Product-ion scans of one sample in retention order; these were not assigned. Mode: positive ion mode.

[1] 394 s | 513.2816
<peaks>
513.2815=100.0
497.0536=5.0
454.1605=8.9
454.1104=4.4
449.1642=2.5
447.1593=6.6
438.2140=2.3
357.2014=9.3
313.1013=7.1
283.1750=2.5
245.1059=2.3
243.1347=11.0
156.1108=4.7
141.0893=16.2
133.0841=9.6
99.0450=6.0
64.9767=5.3
</peaks>

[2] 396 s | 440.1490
<peaks>
440.1525=100.0
423.1441=93.9
403.1192=27.0
387.3579=48.3
362.1474=57.7
334.0826=75.9
277.0914=35.8
111.1153=38.4
94.0260=26.8
90.9776=67.1
89.0591=93.1
</peaks>

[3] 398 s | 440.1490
<peaks>
440.1528=100.0
425.3008=40.6
424.3365=29.0
423.3495=13.5
402.1900=58.6
399.2207=10.2
385.8157=24.5
378.1675=4.6
368.7984=29.5
360.0513=6.6
358.1883=10.3
353.1937=15.3
340.1779=46.7
326.9011=16.1
317.8028=39.1
313.1194=11.7
312.1137=9.6
240.1102=11.7
237.1844=33.3
210.0369=83.5
173.1148=10.6
147.0979=55.8
111.1130=24.6
93.0682=39.0
89.0617=36.4
59.0682=66.1
</peaks>

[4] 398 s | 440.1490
<peaks>
399.1660=28.0
373.1306=54.9
350.0470=3.4
342.1571=12.4
320.1500=4.7
319.0627=33.1
288.0925=27.6
282.1822=27.6
280.8178=17.1
279.8055=57.7
269.0816=42.1
263.8575=29.3
241.1018=46.2
234.8141=19.2
231.8212=27.7
224.1589=40.3
205.0769=63.3
137.1313=100.0
59.0486=50.0
</peaks>

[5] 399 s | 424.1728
<peaks>
424.1729=100.0
411.0851=1.8
409.1467=2.4
406.1675=2.5
385.1348=5.2
381.2295=1.2
381.1890=6.1
367.1159=2.4
365.1013=2.8
357.2820=5.4
342.7930=4.0
324.1235=1.8
322.1180=11.0
310.1064=7.5
307.1108=10.0
299.1609=6.6
281.1163=6.5
275.1057=4.1
274.1061=9.9
260.0884=1.6
259.0828=12.7
256.1388=4.4
255.1356=3.4
250.8633=9.0
194.0720=1.1
190.0617=4.7
138.0555=11.5
133.0843=4.0
57.0680=2.6
</peaks>

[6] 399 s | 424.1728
<peaks>
281.8629=20.1
265.1236=31.8
188.1597=100.0
55.0439=2.7
55.0182=89.6
</peaks>

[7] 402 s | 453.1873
<peaks>
453.1869=100.0
436.3919=22.9
414.1340=9.9
410.1458=14.3
389.1353=4.3
380.1268=4.3
370.2422=43.3
340.1189=7.9
336.2540=25.4
287.0434=1.7
282.0690=13.4
275.0533=4.8
190.1705=8.4
187.9825=10.2
177.0376=29.1
164.0019=11.2
163.1137=17.6
144.0763=26.6
131.0829=13.5
127.0718=6.6
89.0580=11.1
87.0416=29.7
86.0608=14.6
80.9491=14.1
58.9602=15.3
57.0704=1.9
</peaks>

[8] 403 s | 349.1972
<peaks>
332.1920=55.2
330.8386=35.3
315.1953=43.1
313.1812=19.8
303.1950=52.2
294.9258=38.1
288.2033=10.0
287.2018=57.8
286.1877=35.7
285.2205=26.8
285.1835=79.9
271.1664=40.3
269.1932=37.5
261.1278=35.2
259.2035=40.7
259.1699=20.4
259.1313=41.0
257.2261=43.6
251.1773=57.3
243.1734=70.0
206.1286=75.4
201.1262=11.5
193.1210=19.5
189.1262=100.0
189.0952=71.0
183.1744=22.0
167.1068=77.0
165.0899=59.8
139.0751=54.6
89.0591=73.6
71.0481=34.4
</peaks>

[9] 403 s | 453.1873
<peaks>
453.1851=100.0
435.1456=13.0
411.1905=13.9
397.1295=58.5
381.1433=7.6
378.1368=23.0
373.2274=14.6
373.1669=9.0
349.2351=8.0
327.1082=18.1
319.8455=26.9
304.1199=9.4
283.2866=14.0
257.1895=11.9
209.1929=21.6
198.0458=27.5
87.0447=26.9
</peaks>

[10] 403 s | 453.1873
<peaks>
261.0007=29.2
197.1321=53.5
89.9668=91.4
89.1114=2.6
89.0611=100.0
87.0637=35.2
58.9603=16.9
</peaks>

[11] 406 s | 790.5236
<peaks>
759.4152=4.5
459.3166=33.8
436.2235=62.1
402.8921=22.2
396.0689=26.8
316.0974=18.3
277.2717=18.3
276.2629=39.3
259.2345=37.5
258.8859=100.0
133.1002=47.5
109.1027=63.2
99.0818=60.0
89.0611=23.4
87.0447=67.8
83.0877=59.2
79.0535=86.3
69.0703=4.4
67.0551=39.8
</peaks>

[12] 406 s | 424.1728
<peaks>
424.1738=100.0
410.1688=2.9
406.1672=5.7
406.0836=3.1
364.1789=12.7
361.1712=3.4
355.1643=1.2
333.2077=11.8
307.0919=3.5
282.1181=1.2
281.1109=13.6
275.1118=5.7
273.0872=15.7
260.0948=1.4
259.0851=3.0
258.0757=9.6
212.1490=14.1
184.0733=1.1
177.1114=14.7
85.0651=18.1
</peaks>

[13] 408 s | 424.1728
<peaks>
424.1742=100.0
406.2253=10.4
383.1542=7.3
382.1218=16.2
381.1649=8.1
366.2316=7.1
343.1566=7.6
340.0725=8.2
301.1846=10.1
267.1266=14.0
216.0695=3.2
165.1687=23.5
113.0581=3.2
89.0599=12.4
55.0187=14.2
</peaks>

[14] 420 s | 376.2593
<peaks>
376.2601=100.0
360.2597=1.7
331.8641=0.8
305.2118=1.6
303.1893=1.3
303.1570=3.6
302.1848=3.6
298.8492=2.0
297.1855=0.5
294.1865=0.9
293.1896=10.2
292.1992=1.0
276.0974=1.2
270.1881=0.9
252.8915=0.9
223.0259=4.0
219.1137=4.1
211.1152=5.0
184.0737=5.4
147.1140=0.7
128.0786=3.5
127.0726=3.1
83.0863=3.7
57.0709=3.7
</peaks>

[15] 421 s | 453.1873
<peaks>
453.1885=100.0
439.1140=10.8
436.3394=5.3
412.8695=4.1
381.2359=3.8
375.2940=30.7
371.1549=9.2
355.1765=8.5
351.1938=12.9
351.1253=2.4
337.1458=15.4
335.7945=10.7
328.8513=2.7
319.1263=14.1
297.1469=6.8
245.1146=8.3
210.1847=13.2
200.0699=10.2
155.0722=21.1
129.1259=9.2
103.0390=11.6
90.9749=10.6
87.0447=28.4
77.0592=7.1
</peaks>

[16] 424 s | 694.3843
<peaks>
694.3870=100.0
679.4103=21.4
678.3685=1.5
676.3738=20.7
640.3490=4.5
633.3844=13.7
608.3204=17.8
607.3229=6.3
600.5135=2.7
592.3155=3.0
591.3518=4.2
589.3051=6.2
588.3383=2.4
575.3131=2.7
574.3051=10.4
573.3103=4.2
517.3792=3.7
341.1772=3.1
329.2742=2.6
251.0720=15.4
207.0841=4.1
191.9959=2.0
177.1124=3.7
133.0842=5.3
</peaks>

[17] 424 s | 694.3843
<peaks>
591.2955=3.6
590.3170=12.0
573.7103=5.0
450.3063=21.3
450.1659=1.3
448.2955=2.9
415.1973=5.9
410.2049=19.4
357.1633=12.4
341.1722=20.8
323.1609=40.7
288.9469=9.0
277.1277=26.9
224.1652=10.5
219.1006=14.8
207.0818=37.9
193.9914=13.6
192.0564=100.0
191.9978=47.7
179.9960=7.4
167.0426=15.9
162.0247=20.0
150.0037=31.6
149.0125=14.9
148.0088=29.1
133.0359=28.8
127.0022=17.5
89.0632=4.0
87.0439=6.9
86.9887=5.2
73.0639=26.4
73.0296=24.0
57.0686=36.5
</peaks>

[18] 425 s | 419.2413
<peaks>
419.2411=100.0
403.8247=1.2
395.2195=6.1
376.2622=15.6
372.8505=1.1
359.1825=1.6
305.1482=6.3
305.0862=4.9
213.0778=2.2
154.0863=4.4
147.0477=1.5
97.1005=2.1
</peaks>

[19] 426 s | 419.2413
<peaks>
419.2393=100.0
380.1685=9.2
376.2607=19.5
350.6911=1.7
341.1162=15.0
318.1449=3.8
300.8572=6.1
229.1193=11.8
154.0850=2.4
149.0219=6.8
137.1237=10.9
100.9479=3.8
87.0433=2.7
</peaks>

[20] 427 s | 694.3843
<peaks>
679.4094=10.3
677.3754=21.2
648.7520=48.6
609.3183=16.8
607.3212=23.3
441.2758=18.7
423.0714=10.2
133.0853=36.3
89.0589=100.0
87.0434=55.4
59.0487=79.6
</peaks>

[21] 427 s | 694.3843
<peaks>
659.0622=36.5
610.3151=24.2
609.3183=8.9
607.3127=15.2
601.2890=25.1
598.4820=8.8
589.3095=38.5
505.1463=8.1
338.1728=14.8
337.0943=22.0
331.1871=22.5
214.0074=13.2
191.9970=3.9
177.1100=18.0
148.0067=9.2
133.0842=21.2
117.0874=10.7
89.0591=100.0
87.0425=54.1
</peaks>

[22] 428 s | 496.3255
<peaks>
496.3265=100.0
439.2475=8.0
433.2889=6.2
433.2668=24.6
419.2054=39.1
393.2017=11.6
382.2128=34.4
363.2431=61.7
363.1564=33.3
323.1533=12.4
314.2766=18.1
313.2721=10.1
283.1322=55.4
251.1767=12.7
219.1314=42.8
217.1606=14.5
167.9580=59.1
125.1351=44.7
124.0855=24.6
122.0808=15.3
88.0424=9.1
74.0704=62.4
</peaks>

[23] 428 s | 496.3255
<peaks>
479.1144=50.5
411.2180=17.2
379.9162=26.4
334.1977=20.1
329.9824=30.1
320.1122=50.9
248.0633=19.3
237.0720=19.4
195.0215=100.0
176.9354=22.3
170.9982=98.8
123.9385=50.8
103.0375=19.8
88.0607=5.5
88.0390=91.4
87.0449=78.3
84.9115=40.2
</peaks>

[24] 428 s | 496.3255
<peaks>
326.1847=98.7
267.1719=5.3
244.3026=75.1
233.1834=4.9
233.1352=29.8
143.0841=55.2
98.9831=40.1
95.0469=24.0
88.0388=84.2
87.0415=62.0
83.0609=60.4
68.0233=98.7
56.0499=100.0
</peaks>

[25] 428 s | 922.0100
<peaks>
922.0084=100.0
891.0038=11.2
789.9868=4.5
696.5076=4.5
675.9808=1.7
627.9675=2.1
558.7394=11.2
543.9617=4.8
393.9691=2.5
380.1938=8.3
283.1387=11.6
250.9130=15.8
</peaks>

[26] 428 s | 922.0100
<peaks>
922.0079=100.0
838.8134=8.0
790.9950=17.2
789.9884=39.6
678.9750=13.4
677.9706=20.0
615.9609=2.8
612.1761=4.2
603.2153=4.1
595.0242=4.4
566.9440=27.4
565.9586=25.0
563.0827=20.7
545.9492=4.0
523.9484=13.4
497.4965=4.5
473.9566=11.4
433.9397=4.1
361.9462=3.5
330.2390=5.4
305.0735=8.4
286.2728=6.3
279.1259=13.1
229.9207=25.8
103.0414=9.0
100.0746=7.1
</peaks>

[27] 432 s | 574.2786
<peaks>
574.2801=100.0
557.3115=2.4
539.3308=8.6
467.8268=29.5
460.2231=25.8
394.2807=7.3
339.2037=6.2
221.1388=46.0
175.1467=34.5
147.1178=29.4
137.1319=6.6
133.0867=31.2
123.1158=16.5
85.1020=24.6
83.0839=22.8
73.0288=18.7
67.0548=6.4
</peaks>

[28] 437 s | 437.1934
<peaks>
437.1920=100.0
420.2575=2.1
419.1091=12.4
412.1474=5.2
397.1700=9.3
369.8972=4.7
358.0766=11.8
357.2293=8.4
339.2928=8.6
301.2075=10.1
293.1500=3.8
253.1281=3.4
243.1729=7.1
226.1881=12.7
184.0721=9.6
89.0593=14.1
86.0606=1.4
57.0685=15.2
</peaks>

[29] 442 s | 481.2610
<peaks>
481.2618=100.0
465.1380=3.8
464.1581=3.4
452.1684=4.3
451.1634=6.9
423.1193=7.9
393.2121=5.9
393.0986=17.9
312.2029=12.5
289.1259=6.6
287.2316=13.4
183.1746=42.0
177.1118=16.5
89.0600=18.8
</peaks>

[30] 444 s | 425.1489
<peaks>
391.4800=40.6
321.7612=5.6
321.0553=19.3
312.0814=5.2
303.0851=21.4
297.1655=46.2
225.0455=22.6
223.1524=48.8
217.0637=64.8
167.0691=16.8
158.1027=89.3
145.0520=45.2
136.9302=100.0
130.0493=29.8
124.0813=65.1
88.0746=52.4
85.0633=22.4
84.0452=33.1
82.0636=36.9
</peaks>

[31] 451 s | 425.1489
<peaks>
249.1360=10.5
199.1098=66.0
145.0641=100.0
140.9609=15.9
121.1008=80.3
85.0639=65.4
79.0557=34.7
67.0528=72.3
</peaks>

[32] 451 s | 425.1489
<peaks>
268.1701=25.1
247.8353=13.6
247.8216=35.4
197.0527=53.1
188.1073=89.4
175.1120=100.0
69.0715=3.3
59.0505=76.6
55.0547=68.7
</peaks>

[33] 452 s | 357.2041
<peaks>
357.2068=100.0
343.1514=0.7
341.2026=4.5
341.1142=1.8
340.3953=0.8
340.1986=21.9
339.1968=69.3
339.1607=1.6
329.2131=2.8
327.2028=1.1
324.1638=1.5
319.1256=2.2
316.9503=0.8
316.1281=1.0
314.2295=4.2
311.2352=2.1
311.1996=3.4
293.1933=6.3
287.8662=1.7
270.2798=2.2
256.1127=1.3
229.1234=1.9
228.1093=1.4
209.1342=3.5
189.0928=2.5
185.0953=9.9
183.1176=2.0
171.1179=1.7
149.0988=3.0
147.1163=2.0
135.1166=2.0
121.1014=1.8
119.0884=1.0
109.0999=1.6
</peaks>

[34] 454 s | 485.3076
<peaks>
485.3098=100.0
465.1989=1.9
450.2920=1.6
447.7882=1.4
446.1497=1.9
445.7982=3.9
428.2015=1.8
407.1833=2.1
401.0995=3.5
371.7950=2.4
321.2417=1.5
289.9991=1.0
261.2099=0.7
201.1266=0.9
192.0549=0.8
187.0571=1.7
179.1083=3.0
133.0854=3.4
74.0971=2.8
</peaks>

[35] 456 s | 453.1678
<peaks>
453.1681=100.0
421.3359=0.9
418.2673=1.2
410.2781=0.6
409.2702=0.7
353.1935=2.0
344.2136=1.3
319.8080=1.0
309.1118=0.5
157.1333=1.2
127.1113=1.6
124.9890=0.7
103.0350=0.9
</peaks>

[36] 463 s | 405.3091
<peaks>
405.3063=100.0
359.1889=62.8
354.7753=10.3
329.0206=13.2
328.0142=22.2
323.0973=25.1
319.1496=54.7
296.0184=19.2
294.1890=10.9
293.1852=12.4
283.1050=12.9
262.0698=32.8
250.9778=10.0
236.1421=15.0
219.0046=19.9
127.0362=40.1
107.0078=13.1
103.0393=22.8
97.9702=14.5
81.0687=47.6
</peaks>

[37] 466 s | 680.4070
<peaks>
680.4071=100.0
667.6859=0.8
664.3945=1.1
662.3901=2.9
637.0430=0.7
624.2386=3.2
622.3317=2.4
598.0551=0.9
594.3405=10.1
593.3414=11.2
578.3453=2.1
577.3377=4.0
575.3239=1.6
560.3416=0.6
466.8122=2.0
459.2811=0.8
452.3201=1.9
292.0718=1.0
252.0782=3.6
208.0863=3.1
207.0793=0.8
200.1679=3.2
191.9973=1.0
178.0397=2.7
175.1306=3.4
165.0097=2.6
149.0163=3.8
133.0884=1.9
</peaks>

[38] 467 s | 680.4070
<peaks>
680.4120=14.8
606.3699=10.8
595.3474=12.3
594.3425=86.3
593.3372=100.0
578.3409=7.1
577.3353=31.1
576.3328=9.4
575.3273=28.2
559.5874=6.8
452.3265=13.9
451.3201=41.5
435.3215=6.4
434.3101=28.2
433.3076=33.3
391.2572=6.8
357.8954=10.3
314.1795=6.3
280.1428=9.7
253.0811=5.8
252.0786=31.9
251.0690=17.0
239.1794=10.0
234.0645=8.0
209.0851=7.1
208.0864=50.2
207.0803=55.6
191.9948=13.2
165.0088=57.3
149.0138=38.3
148.0059=14.0
133.0862=6.9
125.1317=7.1
103.0398=9.4
73.0273=8.1
67.0548=8.9
</peaks>

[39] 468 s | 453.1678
<peaks>
453.1664=100.0
450.7433=0.8
436.2549=4.0
420.2090=2.2
385.0849=10.3
371.1275=2.3
340.2018=7.6
316.2334=5.7
297.0420=1.3
265.2483=7.7
264.1671=11.7
239.1471=7.1
235.0643=6.5
228.1908=6.3
183.1738=8.4
177.1106=7.4
161.1055=10.4
145.0320=5.5
121.0497=3.7
</peaks>

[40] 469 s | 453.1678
<peaks>
392.0537=18.9
310.2153=61.3
276.1440=62.6
245.1890=20.3
235.0967=49.9
183.1134=45.8
147.1156=52.9
145.0310=100.0
99.9804=26.5
97.1240=2.5
97.1005=77.1
</peaks>

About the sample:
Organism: Tolypocladium inflatum
MS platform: 6545 Q-TOF LC/MS
Preparation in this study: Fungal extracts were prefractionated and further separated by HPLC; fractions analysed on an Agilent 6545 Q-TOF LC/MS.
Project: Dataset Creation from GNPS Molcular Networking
